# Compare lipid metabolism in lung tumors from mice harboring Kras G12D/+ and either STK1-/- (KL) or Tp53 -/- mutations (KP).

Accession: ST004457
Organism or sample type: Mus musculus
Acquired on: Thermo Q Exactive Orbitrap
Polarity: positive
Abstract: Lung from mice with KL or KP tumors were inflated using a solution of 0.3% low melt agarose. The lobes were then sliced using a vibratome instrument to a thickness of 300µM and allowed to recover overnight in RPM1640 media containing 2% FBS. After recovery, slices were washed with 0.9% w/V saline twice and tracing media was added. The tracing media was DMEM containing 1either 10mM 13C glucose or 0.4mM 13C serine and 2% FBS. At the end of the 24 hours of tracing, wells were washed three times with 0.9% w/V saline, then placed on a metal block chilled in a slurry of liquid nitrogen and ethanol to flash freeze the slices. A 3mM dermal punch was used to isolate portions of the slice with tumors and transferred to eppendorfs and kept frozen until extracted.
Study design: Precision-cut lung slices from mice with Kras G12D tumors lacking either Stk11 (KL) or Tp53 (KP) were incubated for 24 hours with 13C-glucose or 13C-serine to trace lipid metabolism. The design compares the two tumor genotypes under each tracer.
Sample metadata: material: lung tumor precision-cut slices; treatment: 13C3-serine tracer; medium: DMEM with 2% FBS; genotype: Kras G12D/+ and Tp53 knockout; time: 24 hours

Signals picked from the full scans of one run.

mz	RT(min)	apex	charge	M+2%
828.783	12.44	7.7e5	-	-
790.536	12.45	4.4e6	1	-
772.612	12.45	2.2e6	-	-
1525.141	12.45	7.5e5	-	-
1506.092	12.45	6.9e5	1	105
1478.154	12.45	6.1e6	1	-
603.535	12.45	3.8e6	1	-
1530.140	12.45	2.6e6	-	-
1442.095	12.45	1.7e6	1	-
606.509	12.45	1.7e6	-	-
1444.111	12.45	1.7e6	-	-
903.539	12.45	1.0e6	-	-
1476.137	12.45	9.4e5	-	-
1531.149	12.46	4.0e6	1	23
886.632	12.46	1.3e6	-	-
806.606	12.46	9.3e5	1	-
757.593	12.46	8.9e5	-	-
1339.875	12.46	8.3e5	-	-
1489.179	12.46	8.0e5	-	-
627.505	12.46	7.5e5	-	-
603.523	12.46	7.2e5	-	-
1444.071	12.47	1.9e6	1	-
1489.101	12.47	1.8e6	-	-
812.661	12.47	1.2e6	-	-
1456.110	12.47	8.0e5	-	-
1624.216	12.47	5.9e5	-	-
583.513	12.48	2.6e6	-	-
1421.077	12.48	1.5e6	1	-
1394.095	12.48	1.2e6	-	-
818.570	12.48	1.1e6	-	-
903.037	12.48	1.1e6	-	-
715.547	12.49	1.2e6	-	-
830.008	12.49	8.6e5	-	-
728.560	12.50	5.6e6	1	14
512.197	12.50	8.7e5	-	-
742.619	12.50	8.4e5	-	-
1531.188	12.51	4.2e6	1	44
1480.163	12.51	3.1e6	-	-
814.773	12.51	2.7e6	-	-
1395.100	12.51	9.3e5	1	85
1478.113	12.51	8.5e5	-	-
806.650	12.51	8.3e5	-	-
840.647	12.51	7.8e5	-	-
1563.117	12.51	7.1e5	-	-
746.672	12.51	7.0e5	-	-
547.472	12.52	4.1e6	1	-
1489.139	12.52	2.9e6	1	-
714.544	12.52	2.1e6	-	-
1465.134	12.52	1.9e6	-	-
1554.187	12.52	1.5e6	-	-
756.590	12.52	1.5e6	-	-
778.564	12.52	1.0e6	-	-
535.509	12.52	7.9e5	-	-
819.593	12.52	6.2e5	-	-
1450.122	12.52	5.9e5	1	-
639.498	12.52	5.8e5	-	-
656.525	12.52	5.7e6	1	14
537.535	12.52	5.4e6	1	-
771.637	12.52	1.2e6	1	-
1493.172	12.52	8.6e5	1	-
908.798	12.52	6.3e5	-	-
847.690	12.52	6.0e5	-	-
1470.131	12.52	5.7e5	-	-
1454.148	12.53	4.6e6	1	47
782.606	12.53	2.8e6	1	-
1556.199	12.53	1.8e6	-	-
955.833	12.53	1.6e6	-	-
1564.122	12.53	9.1e5	-	-
692.523	12.53	7.2e5	-	-
1562.202	12.53	6.1e5	-	-
653.550	12.53	5.5e5	-	-
678.544	12.54	4.6e6	1	10
829.678	12.54	4.2e6	1	14
1442.179	12.54	3.0e6	1	-
1497.200	12.54	2.0e6	1	-
951.801	12.54	6.7e5	-	-
1524.179	12.54	6.4e5	-	-
971.723	12.54	5.5e5	-	-
1462.161	12.55	1.8e6	1	-
844.606	12.55	1.2e6	-	-
575.504	12.55	8.0e5	-	-
816.552	12.55	7.4e5	-	-
1378.065	12.55	6.3e5	-	-
826.677	12.56	1.7e6	1	-
1565.226	12.56	1.1e6	1	-
1492.167	12.56	9.7e5	-	-
858.599	12.56	9.2e5	-	-
778.626	12.57	4.2e6	-	-
1464.173	12.57	3.5e6	1	-
821.625	12.57	2.4e6	1	-
764.559	12.57	2.2e6	1	-
778.576	12.57	2.0e6	-	-
745.669	12.57	1.7e6	-	-
1446.087	12.57	1.7e6	1	43
1555.190	12.57	1.5e6	-	-
1512.138	12.57	1.3e6	1	-
1523.217	12.57	9.6e5	1	-
970.720	12.57	9.0e5	-	-
1513.189	12.57	7.2e5	1	62
868.606	12.57	6.6e5	-	-
865.795	12.57	6.5e5	-	-
1590.230	12.57	6.0e5	-	-
754.537	12.57	5.7e5	-	-
730.540	12.58	5.2e6	1	-
1549.231	12.58	8.6e5	-	-
853.777	12.58	7.9e5	-	-
748.982	12.58	7.3e5	-	-
863.684	12.58	6.7e5	-	-
890.815	12.58	5.5e5	-	-
1422.125	12.59	2.9e6	1	51
1470.089	12.59	2.8e6	1	49
1481.170	12.59	2.6e6	-	-
1420.112	12.59	2.2e6	1	-
828.642	12.59	1.4e6	-	-
758.606	12.59	1.3e6	-	-
1497.108	12.59	1.1e6	1	-
910.822	12.59	1.1e6	-	-
1426.065	12.59	9.7e5	1	-
1477.139	12.59	8.6e5	-	-
1472.142	12.59	7.7e5	-	-
661.613	12.59	6.2e5	-	-
851.630	12.59	6.2e5	-	-
953.827	12.59	5.4e6	-	-
561.524	12.59	4.0e6	1	-
974.819	12.59	1.9e6	-	-
1466.185	12.59	1.7e6	-	-
1436.104	12.59	1.2e6	1	54
863.826	12.59	8.8e5	-	-
1483.179	12.59	8.5e5	-	-
893.833	12.60	3.6e6	1	-
615.498	12.60	1.4e6	1	-
870.622	12.60	1.3e6	-	-
1446.130	12.60	1.2e6	1	-
597.488	12.60	9.4e5	-	-
1540.158	12.60	6.0e5	-	-
887.685	12.60	5.7e5	-	-
575.541	12.61	4.7e6	1	-
882.755	12.61	1.5e6	-	-
694.598	12.61	1.0e6	-	-
748.641	12.61	8.7e5	-	-
611.540	12.61	7.1e5	-	-
1520.105	12.61	7.0e5	1	-
802.575	12.61	6.8e5	-	-
855.784	12.61	6.7e5	-	-
797.653	12.62	4.0e6	1	19
1454.096	12.62	3.4e6	1	66
1407.094	12.62	1.4e6	-	-
1467.191	12.62	9.6e5	1	-
1191.811	12.62	7.2e5	-	-
781.594	12.62	6.0e5	-	-
757.638	12.63	3.3e6	-	-
954.830	12.63	3.1e6	-	-
1473.107	12.63	1.4e6	1	-
1448.140	12.63	1.3e6	1	67
1490.189	12.63	9.9e5	-	-
887.635	12.63	9.4e5	-	-
1534.205	12.63	8.7e5	-	-
1496.146	12.63	7.5e5	-	-
861.765	12.63	6.0e5	-	-
1471.132	12.63	5.9e5	-	-
570.509	12.63	5.6e5	-	-
574.491	12.64	2.0e6	-	-
848.617	12.65	2.2e6	1	-
975.822	12.65	1.6e6	-	-
591.498	12.65	1.3e6	-	-
563.540	12.65	1.2e6	-	-
739.628	12.65	1.1e6	-	-
689.514	12.65	9.6e5	-	-
629.551	12.65	9.2e5	1	-
1499.164	12.65	8.6e5	-	-
1175.814	12.65	5.8e5	-	-
862.822	12.66	1.2e6	-	-
738.624	12.66	1.1e6	-	-
1512.212	12.66	9.9e5	-	-
883.758	12.66	8.8e5	-	-
845.609	12.66	8.2e5	-	-
1491.193	12.66	7.8e5	1	-
1364.991	12.66	7.4e5	-	-
958.871	12.66	6.6e5	-	-
1030.880	12.66	6.5e5	-	-
1478.095	12.66	2.2e6	1	-
1325.901	12.66	1.4e6	1	63
723.510	12.66	1.3e6	-	-
1583.219	12.66	1.1e6	-	-
1586.227	12.66	9.7e5	1	60
572.489	12.66	6.5e5	-	-
1510.122	12.66	5.7e5	-	-
573.488	12.67	4.8e6	-	-
779.568	12.67	2.9e6	-	-
799.631	12.67	1.7e6	-	-
758.642	12.67	1.6e6	-	-
1108.772	12.67	1.5e6	1	-
781.619	12.67	1.5e6	1	45
608.394	12.67	1.4e6	-	-
835.669	12.67	1.3e6	1	-
1552.111	12.67	1.0e6	1	-
1588.168	12.67	9.0e5	1	66
731.491	12.67	8.8e5	-	-
644.525	12.67	8.2e5	-	-
688.499	12.67	5.8e5	-	-
